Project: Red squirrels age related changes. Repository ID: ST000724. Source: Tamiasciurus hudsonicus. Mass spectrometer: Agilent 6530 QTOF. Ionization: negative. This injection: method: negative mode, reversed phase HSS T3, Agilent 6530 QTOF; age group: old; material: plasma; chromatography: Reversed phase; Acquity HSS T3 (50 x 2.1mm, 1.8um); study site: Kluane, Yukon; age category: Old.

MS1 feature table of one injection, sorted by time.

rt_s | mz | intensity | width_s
1418 | 996.539 | 1.8e3 | 5
1418 | 327.187 | 1.7e3 | 13
1418 | 348.942 | 1.7e3 | 2
1418 | 677.500 | 6.8e3 | 5
1418 | 819.559 | 5.4e3 | 6
1418 | 134.890 | 1.9e3 | 17
1419 | 898.578 | 2.1e3 | 3
1419 | 808.530 | 2.0e3 | 8
1419 | 870.586 | 1.1e4 | 6
1419 | 489.216 | 1.9e3 | 19
1420 | 440.224 | 4.9e3 | 4
1420 | 787.529 | 1.7e3 | 5
1420 | 719.534 | 9.3e3 | 4
1420 | 379.283 | 6.9e3 | 3
1420 | 750.546 | 4.8e3 | 3
1420 | 498.231 | 4.5e3 | 5
1420 | 459.228 | 3.6e3 | 4
1420 | 749.542 | 2.4e3 | 3
1420 | 709.503 | 2.3e3 | 5
1420 | 629.238 | 2.3e3 | 4
1420 | 441.233 | 2.1e3 | 4
1420 | 615.235 | 1.9e3 | 4
1421 | 840.545 | 4.0e3 | 3
1421 | 470.265 | 1.7e3 | 5
1421 | 555.441 | 1.7e3 | 12
1422 | 876.591 | 4.2e3 | 6
1423 | 652.456 | 9.9e3 | 4
1423 | 642.428 | 2.0e3 | 4
1423 | 902.538 | 3.4e3 | 10
1423 | 864.578 | 1.9e3 | 11
1424 | 981.559 | 2.0e3 | 12
1424 | 348.953 | 1.6e3 | 4
1424 | 752.544 | 2.3e3 | 3
1425 | 337.311 | 7.7e3 | 3
1425 | 510.266 | 4.9e3 | 3
1425 | 872.599 | 4.9e3 | 14
1425 | 763.571 | 3.1e3 | 3
1425 | 557.458 | 4.6e3 | 4
1425 | 828.545 | 2.7e3 | 3
1425 | 726.550 | 1.8e3 | 3
